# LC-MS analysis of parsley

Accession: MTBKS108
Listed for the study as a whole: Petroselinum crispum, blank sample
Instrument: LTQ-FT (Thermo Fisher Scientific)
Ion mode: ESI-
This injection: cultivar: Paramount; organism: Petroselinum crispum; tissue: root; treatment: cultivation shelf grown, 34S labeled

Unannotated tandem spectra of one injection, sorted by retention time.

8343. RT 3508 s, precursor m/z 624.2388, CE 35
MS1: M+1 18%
254.121 26
272.096 25
290.113 24
308.189 81
315.285 17
351.093 28
470.185 20
562.488 14
580.939 14
606.194 100

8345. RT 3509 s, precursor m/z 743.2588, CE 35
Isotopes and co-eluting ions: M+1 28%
240.213 5
351.213 8
361.183 12
369.249 14
387.241 13
405.185 100
449.176 35
485.205 15
699.396 8
725.291 9

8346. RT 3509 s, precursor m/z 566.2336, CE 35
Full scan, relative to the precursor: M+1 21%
254.053 14
270.179 16
272.221 33
293.289 13
308.156 31
422.309 100
486.460 18
504.327 12
530.216 14
548.318 31

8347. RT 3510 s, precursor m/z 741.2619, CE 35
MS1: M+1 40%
308.184 15
351.192 16
369.319 27
403.199 94
405.178 100
447.238 39
449.180 29
483.182 29
722.378 15
723.352 46

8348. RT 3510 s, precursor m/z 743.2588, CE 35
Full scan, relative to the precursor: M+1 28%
370.303 17
405.148 85
406.206 100
407.273 51
449.239 20
450.284 23
451.196 34
486.270 15
701.429 38
727.411 25

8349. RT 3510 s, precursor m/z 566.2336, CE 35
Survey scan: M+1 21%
254.076 18
270.195 19
272.199 33
273.151 24
308.147 22
422.250 94
423.214 100
505.360 16
523.376 22
549.281 32

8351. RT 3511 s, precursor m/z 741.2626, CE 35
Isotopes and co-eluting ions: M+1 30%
308.287 14
325.355 14
369.216 29
403.197 100
405.222 94
447.240 38
449.192 35
483.239 22
722.411 20
723.269 48

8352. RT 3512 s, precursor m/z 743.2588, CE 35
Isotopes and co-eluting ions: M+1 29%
362.324 23
369.250 16
405.157 69
406.223 100
407.291 86
449.199 25
450.320 37
451.196 28
701.388 47
727.284 30

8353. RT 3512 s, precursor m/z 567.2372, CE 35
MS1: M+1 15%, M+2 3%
254.035 21
270.089 26
272.140 40
308.164 28
422.221 100
423.355 72
505.288 16
523.413 20
548.272 24
549.293 43

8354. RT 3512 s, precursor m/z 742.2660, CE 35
359.195 18
369.264 20
403.202 100
404.195 30
405.221 97
406.294 22
447.100 47
449.196 48
483.128 21
723.219 33

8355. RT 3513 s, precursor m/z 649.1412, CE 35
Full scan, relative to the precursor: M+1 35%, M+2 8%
272.159 13
339.085 9
399.253 22
417.155 21
493.394 9
513.280 6
605.158 100
605.796 10
630.198 9
631.307 10

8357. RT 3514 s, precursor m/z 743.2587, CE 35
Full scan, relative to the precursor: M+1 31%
369.260 19
370.323 14
387.096 13
405.200 100
406.185 71
449.180 49
450.281 25
485.135 12
486.262 15
726.260 19

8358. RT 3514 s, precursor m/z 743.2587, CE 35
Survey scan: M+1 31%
362.106 14
405.198 94
406.257 100
407.291 87
449.237 18
450.233 46
451.261 35
486.291 12
701.416 41
727.273 39

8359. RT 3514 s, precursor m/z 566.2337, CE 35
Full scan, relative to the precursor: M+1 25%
270.108 24
272.180 46
308.120 45
422.342 100
423.351 99
487.357 20
505.322 16
523.362 23
548.260 18
549.258 64

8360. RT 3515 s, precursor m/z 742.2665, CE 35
359.273 17
369.260 28
403.180 100
404.246 19
405.228 86
447.228 35
449.273 42
483.216 22
723.200 24
724.276 16

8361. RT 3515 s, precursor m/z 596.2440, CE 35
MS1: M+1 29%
179.092 15
210.154 15
254.150 90
272.219 100
323.199 4
466.695 5
467.326 14
551.459 4
578.278 55

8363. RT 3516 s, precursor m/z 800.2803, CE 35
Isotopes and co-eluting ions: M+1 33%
377.142 38
452.193 16
470.248 16
488.218 50
506.228 100
507.188 16
542.240 36
671.287 15
764.292 21
782.261 49

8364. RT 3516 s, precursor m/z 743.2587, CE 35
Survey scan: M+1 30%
351.198 12
361.180 19
362.139 12
369.145 12
405.169 100
406.273 100
449.140 34
450.188 37
485.176 15
726.215 21

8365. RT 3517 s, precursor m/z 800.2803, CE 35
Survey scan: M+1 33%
377.241 55
488.181 49
489.240 38
506.217 69
507.251 100
508.279 60
542.191 44
543.239 41
783.294 60
784.302 78

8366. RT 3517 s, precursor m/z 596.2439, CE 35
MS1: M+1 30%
178.973 8
210.023 11
254.135 90
272.207 100
323.332 4
467.298 20
536.466 6
564.501 10
576.971 6
578.282 34

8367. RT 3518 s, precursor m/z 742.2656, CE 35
369.318 24
403.246 80
404.238 37
405.246 100
406.239 24
447.208 53
449.246 48
483.153 22
723.190 31
724.305 21

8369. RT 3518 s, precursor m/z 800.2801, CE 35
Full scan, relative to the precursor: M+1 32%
377.175 36
452.163 15
488.201 45
506.196 100
507.235 14
542.166 38
746.308 18
764.325 20
782.303 45
783.367 16

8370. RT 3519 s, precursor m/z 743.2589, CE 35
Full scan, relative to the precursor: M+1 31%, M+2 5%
361.207 15
369.290 11
387.168 12
405.203 100
406.179 82
449.200 43
450.105 27
485.191 9
700.359 9
726.276 18

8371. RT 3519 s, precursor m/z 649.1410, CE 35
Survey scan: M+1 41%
272.237 11
381.117 6
399.267 23
417.335 18
552.494 11
567.256 21
604.794 57
605.427 100
607.478 16
630.130 7

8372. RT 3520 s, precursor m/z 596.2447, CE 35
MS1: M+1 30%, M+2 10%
179.032 19
182.104 8
210.208 8
254.114 100
272.129 97
294.187 11
323.364 7
467.223 26
552.247 18
578.284 51

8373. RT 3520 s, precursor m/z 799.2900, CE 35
375.235 33
377.220 28
486.299 36
488.179 50
504.238 74
505.387 27
506.279 63
540.245 47
780.238 100
781.301 39

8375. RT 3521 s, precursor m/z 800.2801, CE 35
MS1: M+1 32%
377.182 35
452.210 18
488.168 52
506.270 100
507.350 19
542.234 40
746.311 20
764.347 19
782.284 51
783.387 17

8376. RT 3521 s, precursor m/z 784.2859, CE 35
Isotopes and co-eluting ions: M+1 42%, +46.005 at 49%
377.290 20
470.114 9
488.220 37
506.242 67
655.428 13
686.398 9
730.414 46
740.410 9
748.343 47
766.269 100

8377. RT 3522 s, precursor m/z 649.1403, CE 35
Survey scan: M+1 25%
272.014 5
308.107 4
375.122 5
399.148 5
417.230 8
567.303 15
603.103 5
605.317 100
617.229 5
631.237 26

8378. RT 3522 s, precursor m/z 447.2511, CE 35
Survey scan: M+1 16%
243.109 7
279.266 100

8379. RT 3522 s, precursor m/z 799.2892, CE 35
377.168 36
486.183 41
488.264 51
504.223 68
506.216 70
540.241 56
669.240 27
754.345 31
780.313 100
781.299 30

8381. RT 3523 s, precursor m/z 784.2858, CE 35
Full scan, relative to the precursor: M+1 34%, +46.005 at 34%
290.045 8
377.279 22
452.243 12
470.234 11
488.207 38
506.324 49
655.316 20
730.335 39
748.321 52
766.354 100

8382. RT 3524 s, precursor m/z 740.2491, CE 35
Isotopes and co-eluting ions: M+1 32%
308.123 17
403.213 25
405.211 37
447.208 13
623.370 46
640.616 21
641.422 100
697.263 16
705.398 11
723.326 29

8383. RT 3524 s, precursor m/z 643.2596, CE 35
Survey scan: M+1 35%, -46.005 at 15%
599.359 100

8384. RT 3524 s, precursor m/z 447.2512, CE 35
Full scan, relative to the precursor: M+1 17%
242.995 5
279.264 100

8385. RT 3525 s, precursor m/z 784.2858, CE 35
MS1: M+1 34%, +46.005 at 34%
377.103 37
488.176 35
506.250 80
507.219 32
730.445 32
731.382 50
748.372 38
749.397 33
766.375 73
767.370 100

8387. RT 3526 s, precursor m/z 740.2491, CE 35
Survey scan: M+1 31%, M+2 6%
308.051 13
403.122 10
405.365 17
449.198 12
622.156 9
623.320 54
640.494 16
641.296 100
697.216 14
723.255 38

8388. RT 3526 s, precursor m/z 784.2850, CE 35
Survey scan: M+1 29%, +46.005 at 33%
290.131 12
377.209 31
452.182 13
470.155 14
488.284 33
506.242 50
655.295 18
730.306 40
748.398 50
766.403 100

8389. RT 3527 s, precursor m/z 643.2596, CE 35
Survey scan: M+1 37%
599.352 100

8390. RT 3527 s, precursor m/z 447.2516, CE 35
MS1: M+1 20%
242.962 3
279.290 100

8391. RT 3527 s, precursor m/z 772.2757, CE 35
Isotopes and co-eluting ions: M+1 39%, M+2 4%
308.082 30
599.472 50
623.085 25
655.433 45
672.677 24
673.433 77
729.390 26
737.305 37
741.155 45
755.250 100

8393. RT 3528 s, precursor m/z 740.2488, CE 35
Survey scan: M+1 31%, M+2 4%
308.105 21
403.298 12
405.223 17
567.255 12
579.422 10
623.270 68
640.478 18
641.383 100
697.301 21
723.388 42

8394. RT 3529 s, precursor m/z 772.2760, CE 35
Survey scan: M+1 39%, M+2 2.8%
307.964 31
596.379 31
598.405 55
622.226 31
640.315 39
654.295 100
672.418 91
736.361 29
740.299 73
754.333 99

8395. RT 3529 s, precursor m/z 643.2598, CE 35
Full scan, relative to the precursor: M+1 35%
599.341 100

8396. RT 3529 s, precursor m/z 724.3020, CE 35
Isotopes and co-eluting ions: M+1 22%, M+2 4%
272.238 20
308.255 100
466.373 25
606.381 41
626.146 22
664.418 68
678.097 44
680.393 37
705.630 30
706.271 34

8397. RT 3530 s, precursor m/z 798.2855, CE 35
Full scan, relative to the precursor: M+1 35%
377.167 17
470.251 23
486.093 18
488.210 29
504.231 36
506.143 48
540.260 39
669.241 18
762.239 15
780.214 100

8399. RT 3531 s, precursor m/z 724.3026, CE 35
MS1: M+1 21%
214.927 15
246.065 20
308.104 100
417.431 14
627.849 16
676.256 18
677.817 13
692.344 13
700.869 16
706.381 67

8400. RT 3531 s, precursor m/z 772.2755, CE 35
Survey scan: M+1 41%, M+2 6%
596.122 29
598.192 30
622.252 26
640.423 34
654.300 63
672.315 73
722.362 43
736.312 24
740.317 55
754.221 100

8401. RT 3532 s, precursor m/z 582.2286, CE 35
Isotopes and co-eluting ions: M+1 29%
179.042 14
210.093 18
254.100 53
272.178 100
290.247 17
308.132 67
309.256 81
430.180 21
563.235 14
564.175 47

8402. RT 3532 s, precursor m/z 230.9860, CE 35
120.959 13
134.908 11
141.108 17
171.016 16
181.057 23
185.020 63
186.911 53
213.258 100
215.226 11
216.176 21

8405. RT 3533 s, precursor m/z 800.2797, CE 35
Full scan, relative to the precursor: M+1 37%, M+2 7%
377.129 35
452.221 13
488.237 47
506.186 100
542.250 35
671.340 13
746.266 16
764.278 18
781.515 17
782.403 60

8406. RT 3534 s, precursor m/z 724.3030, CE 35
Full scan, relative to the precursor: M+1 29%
254.206 22
308.196 100
635.149 16
640.102 14
678.266 27
687.993 20
694.308 17
697.557 22
706.400 74
719.197 20

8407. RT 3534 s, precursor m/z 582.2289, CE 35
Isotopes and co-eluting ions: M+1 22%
179.002 9
254.154 22
272.120 70
308.066 100
309.214 65
367.239 8
430.142 13
438.221 8
533.811 12
564.297 35

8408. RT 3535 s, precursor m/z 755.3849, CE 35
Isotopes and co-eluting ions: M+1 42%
711.472 100

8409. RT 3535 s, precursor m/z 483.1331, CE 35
397.247 8
439.232 100

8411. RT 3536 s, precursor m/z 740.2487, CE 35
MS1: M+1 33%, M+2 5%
272.080 14
308.093 40
413.234 21
564.285 15
566.310 61
622.257 54
640.342 87
696.432 23
704.280 17
722.248 100

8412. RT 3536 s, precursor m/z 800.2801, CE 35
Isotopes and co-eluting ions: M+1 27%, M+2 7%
377.159 28
470.132 22
488.155 48
506.214 100
524.251 11
542.077 34
746.317 17
764.342 23
781.493 18
782.396 89

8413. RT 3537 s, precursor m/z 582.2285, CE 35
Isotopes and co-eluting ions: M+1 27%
179.062 9
254.212 21
272.164 45
273.125 7
290.129 8
306.228 7
308.160 100
309.253 33
563.404 8
564.266 25

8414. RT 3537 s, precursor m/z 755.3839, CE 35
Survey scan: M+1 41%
711.484 100

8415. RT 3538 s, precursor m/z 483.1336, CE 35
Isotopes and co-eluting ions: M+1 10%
397.276 6
439.247 100

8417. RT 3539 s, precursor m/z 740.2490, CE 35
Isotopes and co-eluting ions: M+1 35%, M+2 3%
308.212 37
413.180 40
566.364 71
622.286 49
640.432 50
660.348 19
680.251 24
696.251 27
704.336 28
722.332 100

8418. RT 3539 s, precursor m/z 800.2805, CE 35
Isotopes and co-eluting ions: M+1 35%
377.321 25
452.127 16
470.301 18
488.324 41
506.237 100
542.373 25
746.240 19
764.404 15
781.298 14
782.382 79

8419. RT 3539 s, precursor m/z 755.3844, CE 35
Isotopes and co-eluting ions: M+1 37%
711.535 100

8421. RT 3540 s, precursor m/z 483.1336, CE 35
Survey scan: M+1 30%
397.121 7
439.220 100

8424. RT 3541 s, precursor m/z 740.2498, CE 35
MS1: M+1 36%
308.159 58
413.259 36
564.242 21
566.262 59
622.244 31
640.441 36
678.284 19
680.188 23
704.334 22
722.322 100

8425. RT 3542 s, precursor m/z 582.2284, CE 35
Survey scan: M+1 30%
252.990 26
254.144 13
272.040 29
273.067 12
290.333 9
308.063 100
309.106 66
310.226 11
535.418 11
565.142 22

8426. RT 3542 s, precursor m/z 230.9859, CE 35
125.077 16
160.897 9
169.035 11
181.012 20
185.016 84
187.034 14
203.019 30
210.956 19
213.145 100
216.045 94

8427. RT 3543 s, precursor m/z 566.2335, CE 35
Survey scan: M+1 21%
254.104 23
270.242 12
272.183 65
308.142 100
394.117 12
422.407 49
522.284 17
530.154 16
547.738 11
548.376 50

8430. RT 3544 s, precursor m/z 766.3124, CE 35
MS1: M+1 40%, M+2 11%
256.133 4
454.290 3
472.342 5
490.195 12
508.214 100
722.460 4
748.471 5

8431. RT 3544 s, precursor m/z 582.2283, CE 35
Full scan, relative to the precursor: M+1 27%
253.053 19
254.164 17
255.190 13
272.215 25
273.210 16
308.089 100
309.098 58
310.231 10
535.360 18
565.292 15

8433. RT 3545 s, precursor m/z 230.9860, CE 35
109.020 13
153.142 11
169.075 60
180.876 38
184.978 82
186.981 100
202.046 23
212.051 18
213.088 40
216.213 33

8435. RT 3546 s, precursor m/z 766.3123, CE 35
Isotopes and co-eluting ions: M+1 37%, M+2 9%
256.074 5
472.277 5
490.227 11
508.198 100
722.458 4
748.380 5

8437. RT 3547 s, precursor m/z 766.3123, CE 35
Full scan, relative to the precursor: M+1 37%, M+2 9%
256.143 5
454.232 4
472.236 6
490.176 9
491.284 6
508.199 100
509.259 47
722.474 3
748.343 6
749.447 6

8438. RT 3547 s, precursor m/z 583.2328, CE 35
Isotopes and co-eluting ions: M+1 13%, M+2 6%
253.012 23
254.134 19
255.114 12
272.193 30
273.217 10
306.107 10
308.068 100
309.194 69
310.190 17
565.267 18

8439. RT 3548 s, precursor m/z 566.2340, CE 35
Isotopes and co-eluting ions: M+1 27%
254.119 75
270.050 40
272.037 62
293.276 25
305.985 23
308.193 100
422.350 94
437.196 42
486.518 28
548.296 59

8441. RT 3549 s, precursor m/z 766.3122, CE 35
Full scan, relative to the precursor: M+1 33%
256.123 4
472.250 5
490.305 11
508.235 100
748.335 4

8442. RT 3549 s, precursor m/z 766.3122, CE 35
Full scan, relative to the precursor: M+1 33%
256.264 6
454.225 4
472.244 6
490.186 10
491.261 3
508.222 100
509.201 29
722.401 4
748.328 6
749.452 5

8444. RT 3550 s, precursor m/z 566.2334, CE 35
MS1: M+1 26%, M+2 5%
178.877 18
254.210 36
270.212 16
272.089 57
308.156 100
422.278 67
486.397 25
522.328 35
533.975 21
548.315 44

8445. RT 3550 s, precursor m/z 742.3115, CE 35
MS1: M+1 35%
254.149 13
272.158 13
425.284 11
469.266 32
546.243 11
569.443 10
680.433 19
697.825 12
698.485 100
724.369 64

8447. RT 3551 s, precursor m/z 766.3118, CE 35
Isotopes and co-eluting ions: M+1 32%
256.122 9
454.302 6
472.295 7
490.213 11
491.253 7
508.205 100
509.355 61
723.490 7
748.427 8
749.398 11

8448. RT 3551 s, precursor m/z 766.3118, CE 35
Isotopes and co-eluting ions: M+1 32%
256.128 8
490.174 7
491.344 9
492.328 10
508.209 57
509.217 87
510.244 100
724.442 6
749.421 5
750.440 8

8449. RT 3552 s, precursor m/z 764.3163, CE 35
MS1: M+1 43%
256.114 5
472.225 4
488.213 12
506.226 100
720.403 4
746.219 6

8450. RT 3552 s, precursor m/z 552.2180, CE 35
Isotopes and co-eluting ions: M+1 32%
179.024 5
254.155 9
272.085 16
290.170 6
308.224 100
428.438 4
498.394 4
508.127 7
516.342 5
534.456 6

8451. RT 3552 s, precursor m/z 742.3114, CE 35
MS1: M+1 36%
254.139 15
272.220 19
425.377 8
469.172 30
546.320 9
569.472 10
613.383 11
680.450 20
698.386 100
724.445 52

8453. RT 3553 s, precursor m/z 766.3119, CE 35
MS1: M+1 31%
256.066 7
474.190 6
490.351 5
491.221 9
492.275 14
508.249 48
509.260 100
510.208 90
724.493 6
750.370 10

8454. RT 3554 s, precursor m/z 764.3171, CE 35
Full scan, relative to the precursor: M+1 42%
256.189 6
454.238 3
488.315 11
506.211 100
720.354 5
746.272 7

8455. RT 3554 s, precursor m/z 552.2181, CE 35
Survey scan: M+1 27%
161.981 7
254.027 16
272.197 14
307.362 7
308.161 100
476.444 7
492.370 8
516.333 11
534.250 19
535.252 10

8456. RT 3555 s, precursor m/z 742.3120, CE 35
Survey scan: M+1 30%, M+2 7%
254.115 12
272.224 10
425.308 8
469.248 29
546.433 9
569.499 12
613.333 11
680.355 19
698.376 100
724.294 52

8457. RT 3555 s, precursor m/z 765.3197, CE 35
256.208 5
472.126 4
488.231 14
489.152 3
506.215 100
507.295 26
720.431 6
746.364 10
747.448 3

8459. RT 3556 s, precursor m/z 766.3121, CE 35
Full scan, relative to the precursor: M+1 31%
256.152 6
473.328 5
490.216 6
491.281 9
492.255 7
508.238 51
509.237 100
510.269 88
724.290 8
750.529 8

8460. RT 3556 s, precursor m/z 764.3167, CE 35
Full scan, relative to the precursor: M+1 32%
256.116 5
472.302 5
488.234 11
506.235 100
720.377 4
746.396 5

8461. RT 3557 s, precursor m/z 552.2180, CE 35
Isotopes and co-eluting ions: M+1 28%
254.178 13
272.107 16
290.021 5
308.125 100
358.315 3
373.360 3
422.941 5
508.354 9
534.408 11

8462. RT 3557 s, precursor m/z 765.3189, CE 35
256.063 5
472.270 5
488.328 13
506.255 100
507.274 14
720.364 7
746.343 10
747.354 5

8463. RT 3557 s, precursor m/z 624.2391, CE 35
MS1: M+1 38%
272.064 18
290.050 10
308.236 100
423.721 7
497.474 9
520.322 9
552.522 7
580.494 31
584.788 7
606.178 45

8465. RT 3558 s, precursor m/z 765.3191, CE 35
256.215 10
454.196 4
472.242 6
488.357 10
506.236 100
507.336 39
720.425 8
721.477 4
746.234 15
747.358 5

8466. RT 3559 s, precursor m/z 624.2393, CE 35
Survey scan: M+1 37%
254.157 15
272.105 12
308.066 100
361.151 15
447.381 14
485.702 16
544.512 19
562.365 17
580.280 32
606.316 46

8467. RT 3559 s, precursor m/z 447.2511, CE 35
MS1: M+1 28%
279.268 100

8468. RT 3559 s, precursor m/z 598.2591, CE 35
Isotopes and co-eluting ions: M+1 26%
254.065 23
272.119 61
308.198 18
325.226 39
437.365 10
548.223 15
565.679 6
566.317 100
580.246 19
588.807 8

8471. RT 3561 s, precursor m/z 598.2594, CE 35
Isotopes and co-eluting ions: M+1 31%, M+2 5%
178.967 7
210.230 6
254.120 24
272.182 84
293.252 7
308.068 18
325.176 21
437.439 5
566.238 100
580.224 14

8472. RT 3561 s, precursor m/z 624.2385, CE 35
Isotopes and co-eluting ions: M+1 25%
254.214 11
272.097 22
290.218 10
308.258 100
495.286 9
561.170 12
576.360 10
580.334 32
601.648 18
606.054 46
